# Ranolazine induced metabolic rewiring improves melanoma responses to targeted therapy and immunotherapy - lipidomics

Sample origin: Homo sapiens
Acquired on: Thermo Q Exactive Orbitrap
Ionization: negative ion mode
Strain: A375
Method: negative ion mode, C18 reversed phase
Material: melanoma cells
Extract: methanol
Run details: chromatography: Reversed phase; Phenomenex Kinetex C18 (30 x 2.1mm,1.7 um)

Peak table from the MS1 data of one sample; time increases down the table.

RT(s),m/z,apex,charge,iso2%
106,517.2658,9.3e3,-,-
106,455.2653,9.0e3,-,-
106,371.0660,8.9e3,-,-
106,299.1140,8.8e3,-,-
106,251.1289,8.3e3,-,-
106,281.1760,7.2e3,-,-
107,315.2542,5.4e4,1,-
107,405.2861,4.4e4,-,-
107,323.1689,1.8e4,-,-
107,314.2423,1.1e4,-,-
107,325.1658,9.6e3,-,-
107,154.0500,8.6e3,-,-
107,461.2761,8.6e3,-,-
108,231.1238,1.0e4,-,-
108,182.9207,9.6e3,-,-
108,593.1227,9.3e3,-,-
108,172.0972,9.3e3,-,-
108,297.2801,8.1e3,-,-
108,191.1283,8.7e4,-,-
108,279.1638,5.3e4,1,-
108,149.0809,2.9e4,-,-
108,207.1234,2.8e4,-,-
108,177.1125,2.4e4,-,-
108,399.2755,2.0e4,-,-
108,249.1707,2.0e4,-,-
108,233.1757,1.8e4,-,-
108,147.0652,1.7e4,-,-
108,141.0546,1.5e4,-,-
108,175.1332,1.2e4,-,-
108,399.2391,1.1e4,-,-
108,170.0815,1.1e4,-,-
108,157.0973,1.1e4,-,-
108,406.2893,1.0e4,-,-
108,221.0817,1.0e4,-,-
108,169.0974,9.3e3,-,-
108,345.1921,9.2e3,-,-
108,405.2133,8.7e3,-,-
108,142.0499,8.6e3,-,-
108,203.0922,8.3e3,-,-
108,475.2912,8.2e3,-,-
